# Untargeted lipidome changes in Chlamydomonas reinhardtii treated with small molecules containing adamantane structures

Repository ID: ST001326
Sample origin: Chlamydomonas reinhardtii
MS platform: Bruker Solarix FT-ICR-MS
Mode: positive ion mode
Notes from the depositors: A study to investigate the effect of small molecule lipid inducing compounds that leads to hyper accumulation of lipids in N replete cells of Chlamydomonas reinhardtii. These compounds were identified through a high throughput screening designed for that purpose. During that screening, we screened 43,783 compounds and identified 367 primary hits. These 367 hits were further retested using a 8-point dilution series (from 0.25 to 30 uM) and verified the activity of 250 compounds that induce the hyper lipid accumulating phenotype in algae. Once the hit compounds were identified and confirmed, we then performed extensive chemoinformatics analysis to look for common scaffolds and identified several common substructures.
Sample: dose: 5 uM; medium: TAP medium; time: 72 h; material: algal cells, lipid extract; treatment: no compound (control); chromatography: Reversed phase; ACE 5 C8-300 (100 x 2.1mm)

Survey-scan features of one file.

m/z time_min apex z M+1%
589.460 22.80 3.6e6 1 52
647.251 22.80 2.1e6 - -
1518.572 22.81 6.4e6 1 94
1658.719 22.81 5.9e6 1 83
1936.832 22.81 5.7e6 - -
939.350 22.81 4.8e6 - -
1523.967 22.81 3.6e6 1 89
589.474 22.81 3.3e6 - -
771.516 22.81 2.2e6 - -
773.462 22.81 2.2e6 - -
384.778 22.81 2.0e6 2 29
809.498 22.81 1.9e6 - -
589.405 22.81 1.7e6 - -
759.529 22.81 1.7e6 2 96
809.570 22.82 4.0e6 1 67
256.174 22.82 2.8e6 3 39
837.598 22.82 1.9e6 1 42
1941.027 22.83 4.6e6 - -
589.446 22.83 3.9e6 1 40
1945.245 22.83 2.9e6 - -
469.727 22.83 2.1e6 1 25
836.558 22.83 2.1e6 1 68
939.427 22.84 7.8e6 1 74
940.353 22.84 3.7e6 1 51
773.500 22.84 1.9e6 - -
256.182 22.84 1.8e6 3 42
1512.984 22.85 7.4e6 1 89
940.485 22.85 6.2e6 - -
1928.498 22.85 4.3e6 - -
836.595 22.85 3.4e6 - -
1506.946 22.85 2.3e6 1 98
573.464 22.86 3.7e6 1 49
302.489 22.86 3.2e6 - -
809.442 22.86 1.9e6 1 61
745.486 22.86 1.8e6 1 53
470.228 22.86 1.7e6 2 32
381.233 22.86 1.6e6 - -
1651.401 22.87 4.1e6 1 106
1651.682 22.87 4.0e6 - -
763.516 22.87 3.8e6 1 30
942.524 22.87 1.8e6 - -
762.492 22.88 6.1e6 - -
573.478 22.88 3.9e6 1 40
1513.831 22.88 2.2e6 - -
745.462 22.88 2.0e6 - -
906.842 22.88 1.7e6 3 86
762.398 22.90 4.0e6 1 48
573.449 22.90 3.0e6 1 48
647.266 22.90 2.7e6 - -
1818.960 22.90 2.0e6 - -
762.513 22.91 7.9e6 - -
1815.622 22.91 6.1e6 3 231
1813.614 22.91 4.5e6 3 236
1813.296 22.91 4.4e6 1 151
1657.760 22.91 3.1e6 - -
809.519 22.91 2.0e6 - -
573.414 22.91 1.7e6 1 47
1815.304 22.92 6.7e6 1 65
911.468 22.92 3.8e6 - -
907.850 22.92 1.8e6 1 48
1651.724 22.93 4.5e6 1 111
647.328 22.96 2.5e6 - -
1936.857 22.97 5.7e6 - -
1557.977 22.97 2.5e6 - -
1932.682 22.98 5.1e6 - -
1941.051 22.98 4.6e6 - -
1719.843 22.98 3.7e6 - -
1736.004 23.00 2.7e6 1 117
1719.410 23.01 3.2e6 1 77
906.559 23.01 2.6e6 - -
1718.405 23.01 2.3e6 3 156
1719.737 23.02 4.2e6 1 75
1556.972 23.02 2.8e6 - -
1101.513 23.02 2.4e6 1 80
1563.009 23.03 2.2e6 1 94
1825.026 23.04 2.1e6 1 50
937.456 23.04 2.0e6 1 58
905.517 23.05 3.9e6 1 50
762.487 23.05 2.5e6 - -
1694.076 23.05 1.8e6 - -
406.269 23.06 4.7e6 2 39
1640.524 23.06 1.7e6 - -
1641.047 23.07 6.8e6 1 114
1606.995 23.07 6.6e6 1 85
1624.019 23.07 4.6e6 1 85
1822.019 23.07 3.3e6 1 107
310.866 23.07 2.5e6 3 38
1634.981 23.07 1.8e6 1 112
1624.855 23.07 1.7e6 - -
1726.481 23.08 3.2e6 1 102
1718.853 23.08 2.2e6 - -
311.192 23.08 2.0e6 - -
677.485 23.08 1.9e6 - -
905.392 23.08 1.8e6 - -
1607.832 23.08 1.8e6 - -
310.873 23.10 5.0e6 3 37
1726.818 23.10 4.9e6 1 99
905.554 23.10 4.4e6 - -
406.256 23.10 4.3e6 2 38
1928.524 23.10 4.2e6 - -
812.363 23.10 3.9e6 1 48
233.153 23.10 2.7e6 - -
1641.904 23.10 2.4e6 - -
938.541 23.10 1.7e6 - -
1932.661 23.11 5.3e6 - -
1941.029 23.11 4.9e6 - -
905.460 23.11 2.6e6 1 65
931.436 23.12 4.5e6 - -
467.272 23.12 4.4e6 - -
310.858 23.12 4.0e6 - -
1847.118 23.12 3.1e6 1 110
937.560 23.12 2.3e6 - -
233.148 23.12 2.0e6 - -
676.501 23.13 5.5e6 - -
1928.503 23.13 4.4e6 - -
1726.939 23.13 4.3e6 1 94
676.482 23.13 3.5e6 - -
937.538 23.13 3.0e6 - -
676.459 23.13 2.4e6 1 47
1650.034 23.13 1.9e6 1 103
931.532 23.14 6.1e6 - -
795.536 23.15 5.2e6 - -
931.364 23.15 3.1e6 - -
1753.079 23.15 3.0e6 1 94
1667.058 23.15 2.5e6 1 91
949.441 23.15 1.8e6 - -
903.448 23.16 6.9e6 1 62
939.480 23.16 5.0e6 - -
795.439 23.16 3.2e6 1 30
795.489 23.16 3.1e6 1 30
677.505 23.16 2.7e6 - -
1684.078 23.16 2.0e6 - -
676.412 23.16 1.9e6 1 45
904.546 23.17 6.8e6 - -
838.414 23.17 6.6e6 1 49
451.738 23.17 2.2e6 2 65
364.270 23.17 1.8e6 2 53
769.502 23.18 7.6e6 1 54
838.469 23.18 7.3e6 1 56
904.510 23.18 6.1e6 - -
903.380 23.18 5.4e6 1 65
949.537 23.18 3.0e6 - -
920.442 23.18 2.8e6 - -
419.248 23.18 2.7e6 2 57
796.541 23.18 1.9e6 - -
1709.087 23.18 1.7e6 1 83
769.524 23.20 7.2e6 - -
794.436 23.20 6.6e6 - -
397.255 23.20 4.0e6 - -
995.471 23.20 1.9e6 1 57
1683.071 23.21 2.1e6 - -
921.496 23.21 1.8e6 - -
794.498 23.22 6.2e6 1 54
776.469 23.22 5.3e6 1 51
919.436 23.22 4.1e6 - -
364.264 23.22 3.7e6 2 50
364.257 23.22 2.9e6 2 50
995.578 23.22 2.6e6 1 65
388.270 23.22 2.2e6 2 52
921.540 23.22 2.1e6 - -
950.542 23.22 1.9e6 - -
364.245 23.23 7.2e6 2 49
702.478 23.23 5.1e6 1 51
647.224 23.23 2.6e6 - -
459.734 23.23 1.8e6 2 60
866.506 23.23 1.7e6 - -
919.368 23.24 4.3e6 1 61
917.521 23.26 3.7e6 1 80
702.420 23.26 3.4e6 1 47
786.579 23.26 2.1e6 1 57
702.491 23.27 5.3e6 - -
865.503 23.27 2.6e6 - -
728.379 23.28 2.6e6 1 50
886.499 23.28 2.6e6 1 55
647.294 23.28 2.6e6 - -
786.559 23.29 5.6e6 1 43
891.471 23.29 5.5e6 1 72
920.479 23.29 3.3e6 - -
865.467 23.29 2.1e6 1 66
937.536 23.29 1.9e6 - -
891.349 23.32 3.1e6 - -
730.516 23.32 3.1e6 1 31
865.453 23.32 1.8e6 - -
755.379 23.33 3.0e6 - -
251.522 23.33 2.2e6 3 43
744.523 23.33 1.7e6 1 51
1679.022 23.34 2.0e6 - -
904.453 23.35 2.7e6 - -
1661.997 23.35 2.5e6 1 72
891.503 23.36 6.3e6 - -
1644.743 23.36 1.9e6 - -
1685.084 23.36 1.8e6 1 94
891.415 23.37 4.7e6 - -
1644.472 23.37 2.1e6 - -
958.518 23.38 7.0e6 1 55
1645.007 23.38 6.8e6 - -
812.468 23.38 5.3e6 - -
775.498 23.38 2.1e6 - -
963.376 23.38 2.0e6 1 62
378.274 23.38 1.8e6 - -
